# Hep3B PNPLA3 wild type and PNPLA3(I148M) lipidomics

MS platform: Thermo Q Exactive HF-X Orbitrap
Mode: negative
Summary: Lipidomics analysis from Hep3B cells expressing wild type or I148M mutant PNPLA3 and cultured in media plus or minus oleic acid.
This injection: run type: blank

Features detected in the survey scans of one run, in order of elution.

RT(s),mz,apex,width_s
408,209.0040,1.0e4,8
409,283.1916,1.5e4,43
409,686.8389,1.5e4,19
409,618.8522,1.3e4,36
410,383.1896,3.3e4,18
410,774.6450,1.8e4,8
411,560.8880,1.3e4,17
411,398.3720,1.2e4,6
412,256.9552,1.3e4,9
413,214.2732,3.8e4,27
413,550.8645,1.8e4,29
413,1067.0310,1.7e4,25
413,257.1394,1.3e4,8
413,676.8810,1.1e4,12
414,468.8967,1.4e4,15
415,888.6220,1.1e4,8
415,280.9665,8.6e3,7
416,1112.0426,1.5e4,7
416,248.8879,1.3e4,12
416,233.9898,1.1e4,18
416,210.9160,1.1e4,11
416,283.2647,1.0e4,6
417,273.0341,1.4e4,22
417,373.0503,1.1e4,4
418,608.8946,1.9e4,55
418,313.1651,1.3e4,5
421,790.6319,2.0e4,54
421,624.8687,1.7e4,70
421,424.9121,1.6e4,9
421,225.1131,1.5e4,8
421,204.9566,1.3e4,13
421,332.9217,8.9e3,9
421,488.8935,8.4e3,8
423,483.4422,1.2e4,16
423,400.9091,1.1e4,14
423,389.1194,1.0e4,7
423,204.1137,9.0e3,9
423,283.2644,1.4e4,10
424,399.1844,2.5e4,42
424,999.0448,1.7e4,13
424,779.5327,1.4e4,4
424,215.1380,1.4e4,30
425,1112.0400,1.5e4,11
425,534.8888,1.2e4,18
426,239.1287,1.3e4,23
426,229.9369,1.2e4,11
427,858.5742,1.8e4,45
428,241.1444,1.3e4,6
428,230.9038,1.2e4,41
428,899.0509,1.2e4,11
429,644.8506,1.9e4,9
429,280.0552,1.4e4,36
429,628.8751,1.4e4,11
429,249.9707,1.1e4,16
429,271.1554,9.8e3,5
429,692.8554,8.3e3,12
431,328.1279,1.5e4,74
431,483.4422,1.4e4,12
431,241.1080,1.3e4,12
431,424.9124,1.3e4,16
431,204.0409,1.2e4,16
431,488.8926,8.7e3,5
432,550.8646,1.6e4,16
432,266.8619,9.9e3,8
434,302.8317,1.3e4,33
434,887.6194,2.0e4,63
434,246.0928,1.1e4,6
435,332.9218,1.1e4,9
435,333.0956,1.1e4,19
435,560.8886,1.1e4,12
435,261.0990,1.0e4,12
436,225.1130,8.1e3,9
437,842.6319,2.7e4,58
437,744.6375,1.6e4,6
437,670.8639,1.0e4,15
438,1046.0695,1.5e4,5
439,260.0356,1.5e4,7
439,210.9161,1.1e4,16
440,999.0448,1.7e4,10
440,274.0881,1.0e4,9
440,263.0649,7.8e3,12
441,773.6422,3.7e4,65
441,508.8760,1.8e4,27
441,227.9816,1.8e4,60
441,231.1237,1.2e4,5
442,572.9240,1.8e4,90
442,1067.0326,1.3e4,13
442,287.2228,8.7e3,6
443,209.0038,1.3e4,8
443,270.8601,1.4e4,46
444,774.6452,2.2e4,47
444,229.0076,1.4e4,43
444,285.0002,1.1e4,11
445,369.3376,1.7e4,35
445,257.1394,1.4e4,37
445,239.1289,1.4e4,5
445,576.8640,1.3e4,9
445,297.1617,1.3e4,8
445,373.0502,1.1e4,27
445,739.5852,9.9e3,7
445,299.2227,9.4e3,8
445,286.0268,9.4e3,10
446,481.4626,1.6e4,33
446,686.8397,1.4e4,32
446,257.9391,1.2e4,15
446,1023.0450,1.1e4,7
447,277.1446,1.7e4,25
447,283.2644,1.4e4,37
447,213.1129,1.3e4,42
447,221.0815,9.5e3,8
448,283.1917,1.4e4,56
448,241.1079,1.3e4,17
448,556.9498,1.0e4,5
451,472.9189,1.6e4,65
451,266.8621,1.2e4,32
453,214.2796,3.1e4,22
453,650.8694,1.6e4,29
453,230.9860,1.5e4,81
453,468.8969,1.5e4,7
453,640.9123,1.2e4,7
453,233.9898,1.1e4,51
453,560.8881,1.5e4,18
453,256.9551,1.3e4,15
453,249.0322,8.6e3,9
454,670.8649,1.6e4,5
454,1046.0696,1.4e4,23
454,779.5314,1.4e4,26
454,230.9039,1.2e4,20
455,243.9530,1.1e4,25
455,295.2279,1.1e4,5
455,440.4194,7.5e3,4
457,781.5296,1.5e4,14
457,227.1286,1.1e4,28
458,1143.0445,3.4e4,45
458,298.9576,8.0e3,6
459,269.8611,1.6e4,51
459,323.1224,1.3e4,18
459,204.9563,9.5e3,13
459,488.9632,9.1e3,20
460,1113.0534,2.6e4,45
460,277.1446,1.6e4,111
460,550.8641,1.5e4,27
460,239.1287,1.5e4,16
460,210.9160,1.1e4,15
460,488.8934,1.1e4,13
460,550.9325,1.0e4,8
461,285.9088,1.2e4,11
461,315.1159,9.3e3,16
462,1311.0242,2.0e4,91
462,262.9763,1.2e4,16
462,373.0501,1.1e4,25
462,219.9834,9.4e3,4
463,1124.0414,1.3e4,18
463,204.0411,1.2e4,15
463,628.8755,9.5e3,5
463,260.9159,8.8e3,5
464,473.2828,1.9e4,68
464,1212.0352,1.6e4,43
464,1223.0294,1.2e4,14
464,744.6362,8.0e3,5
464,250.1449,7.4e3,14
465,618.8517,1.4e4,48
467,1257.0201,1.2e4,23
467,297.1619,1.0e4,14
467,999.0442,9.3e3,7
467,261.0989,7.7e3,7
468,482.9444,1.3e4,26
468,295.2280,1.1e4,13
468,225.1129,7.8e3,12
469,332.9218,9.9e3,9
469,226.9706,9.6e3,8
470,492.9009,1.5e4,54
470,1057.0233,9.8e3,7
471,273.0343,1.4e4,43
471,550.9321,1.2e4,14
471,224.9988,1.2e4,34
471,688.9580,9.7e3,9
471,676.8813,9.6e3,26
471,221.0816,7.6e3,8
472,1123.0381,3.8e4,39
472,604.8712,2.5e4,4
472,692.8578,2.2e4,4
472,256.9553,2.1e4,7
472,302.8331,1.8e4,5
472,299.1866,1.8e4,16
472,294.9823,1.8e4,43
472,215.1380,1.7e4,52
473,313.1650,1.6e4,32
473,670.8640,1.1e4,7
474,495.4787,1.2e4,20
474,315.1158,8.6e3,5
475,488.9629,1.2e4,18
475,499.1560,9.7e3,22
475,249.0330,9.6e3,47
475,468.4500,8.1e3,6
476,1124.0410,1.2e4,8
476,530.3097,9.5e3,10
476,511.4734,8.0e3,6
476,644.8530,1.4e4,9
476,242.9212,1.1e4,18
